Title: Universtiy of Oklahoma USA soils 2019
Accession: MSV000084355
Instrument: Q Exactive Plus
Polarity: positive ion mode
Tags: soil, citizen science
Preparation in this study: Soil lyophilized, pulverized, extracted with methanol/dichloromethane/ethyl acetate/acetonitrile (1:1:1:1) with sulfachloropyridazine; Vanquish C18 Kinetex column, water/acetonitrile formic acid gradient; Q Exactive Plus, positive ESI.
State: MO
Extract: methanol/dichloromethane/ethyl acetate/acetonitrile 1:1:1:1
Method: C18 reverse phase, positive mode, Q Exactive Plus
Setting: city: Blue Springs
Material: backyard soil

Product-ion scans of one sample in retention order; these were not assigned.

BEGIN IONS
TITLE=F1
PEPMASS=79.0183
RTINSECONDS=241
55.0320 5
56.9655 11
61.0113 23
63.9984 60
65.8066 5
71.3143 11
79.0216 100
END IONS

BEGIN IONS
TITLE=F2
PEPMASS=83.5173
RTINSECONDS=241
55.0548 14
56.0502 100
61.3947 13
71.5113 19
71.5148 13
78.4893 13
79.4454 13
END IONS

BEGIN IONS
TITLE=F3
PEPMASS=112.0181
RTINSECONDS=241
54.9867 4
56.0502 4
56.9655 54
61.0403 22
68.0080 35
70.9424 5
77.0133 100
86.0183 22
89.0023 76
98.0074 54
END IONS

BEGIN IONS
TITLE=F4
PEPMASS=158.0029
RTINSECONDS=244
56.9655 4
78.9975 24
97.0079 66
106.9921 61
112.0759 3
120.0236 7
125.0025 100
130.0079 10
148.0183 11
158.0025 4
END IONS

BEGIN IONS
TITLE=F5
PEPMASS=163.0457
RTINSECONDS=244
80.9456 17
84.9600 8
98.9557 6
105.0338 3
116.9664 26
122.0192 6
138.0340 7
139.9821 46
140.0297 100
163.0457 53
END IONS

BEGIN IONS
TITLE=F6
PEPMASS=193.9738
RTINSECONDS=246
58.0658 27
107.0493 18
135.0439 100
END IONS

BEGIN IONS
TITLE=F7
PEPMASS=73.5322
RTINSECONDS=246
56.0501 100
56.0582 17
57.0341 45
57.0706 4
66.1057 4
70.2177 4
71.7300 7
END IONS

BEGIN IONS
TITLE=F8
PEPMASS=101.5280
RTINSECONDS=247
56.9654 100
70.0130 20
79.0183 57
88.0234 15
END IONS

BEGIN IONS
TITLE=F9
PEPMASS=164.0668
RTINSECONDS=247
82.0142 15
100.0246 100
118.0349 21
123.0405 16
140.0298 5
140.9818 11
141.0245 28
141.0339 4
141.0505 3
164.0695 5
END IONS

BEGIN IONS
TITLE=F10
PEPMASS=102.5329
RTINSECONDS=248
56.9655 100
70.0130 11
79.0183 41
88.0235 24
END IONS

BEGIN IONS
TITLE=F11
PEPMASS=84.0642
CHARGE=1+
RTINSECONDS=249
56.0502 100
67.0547 4
END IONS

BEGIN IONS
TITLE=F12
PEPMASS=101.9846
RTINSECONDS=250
56.9654 100
70.0130 14
79.0183 48
88.0235 25
END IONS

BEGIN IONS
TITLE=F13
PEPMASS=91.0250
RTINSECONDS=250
56.9654 100
68.0081 3
73.0847 14
77.0132 4
79.0184 14
88.0236 10
END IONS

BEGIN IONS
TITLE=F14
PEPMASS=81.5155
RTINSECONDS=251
56.9655 100
66.7238 6
67.5103 24
68.5873 5
70.7678 23
71.2141 6
76.5156 12
END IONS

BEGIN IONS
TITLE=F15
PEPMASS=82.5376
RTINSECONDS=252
55.0550 51
56.9654 99
57.0682 25
71.0294 100
END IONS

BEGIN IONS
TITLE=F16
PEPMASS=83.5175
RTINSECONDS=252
51.3825 14
56.0502 100
57.3798 14
57.5849 14
71.0855 12
80.7337 12
END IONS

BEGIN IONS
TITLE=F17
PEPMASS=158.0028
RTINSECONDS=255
56.9655 3
78.9975 22
97.0078 65
106.9921 60
112.0757 3
112.1120 4
120.0236 7
125.0024 100
130.0079 11
148.0184 11
158.0027 4
END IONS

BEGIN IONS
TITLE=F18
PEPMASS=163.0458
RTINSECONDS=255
80.9455 12
84.9600 6
98.9558 4
116.9662 22
117.0699 4
122.0190 7
138.0340 7
139.9820 42
140.0296 100
145.0643 3
163.0456 52
END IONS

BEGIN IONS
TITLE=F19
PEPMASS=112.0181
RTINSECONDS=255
56.9654 53
61.0403 26
68.0080 27
68.0114 5
77.0133 100
83.0610 4
84.0811 4
86.0184 38
89.0022 96
98.0017 5
98.0073 38
END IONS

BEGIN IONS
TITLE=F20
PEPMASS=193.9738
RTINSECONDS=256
58.0658 26
107.0493 18
135.0439 100
END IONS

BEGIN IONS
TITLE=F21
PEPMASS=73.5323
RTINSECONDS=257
56.0502 100
57.0342 41
57.0705 10
69.7970 4
71.0567 13
END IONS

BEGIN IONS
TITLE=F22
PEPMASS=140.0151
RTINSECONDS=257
56.9655 25
74.0969 100
114.0888 7
116.9651 11
116.9723 6
END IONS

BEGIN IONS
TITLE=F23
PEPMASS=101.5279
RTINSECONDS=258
56.9654 100
70.0131 19
79.0183 53
88.0235 15
END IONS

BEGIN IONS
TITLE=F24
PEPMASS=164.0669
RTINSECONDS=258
82.0142 15
100.0246 100
118.0350 21
118.0655 5
123.0402 18
140.0296 7
140.9826 7
141.0245 32
END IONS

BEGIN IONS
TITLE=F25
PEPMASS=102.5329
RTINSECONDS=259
56.9655 100
70.0131 14
79.0183 47
88.0235 25
END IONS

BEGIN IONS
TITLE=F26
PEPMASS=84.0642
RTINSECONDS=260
56.0502 100
67.0545 5
END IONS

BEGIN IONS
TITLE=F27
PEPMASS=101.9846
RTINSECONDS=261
56.9655 100
70.0131 13
79.0183 48
88.0234 25
END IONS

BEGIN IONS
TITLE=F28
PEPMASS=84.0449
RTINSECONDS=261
56.0501 23
84.0448 100
END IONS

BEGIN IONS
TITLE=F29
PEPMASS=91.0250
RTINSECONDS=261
56.9655 100
65.0392 5
73.0845 16
77.0133 4
79.0183 12
88.0234 7
END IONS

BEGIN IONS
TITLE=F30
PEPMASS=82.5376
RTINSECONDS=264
55.0549 60
56.9652 100
71.0293 50
79.8906 47
END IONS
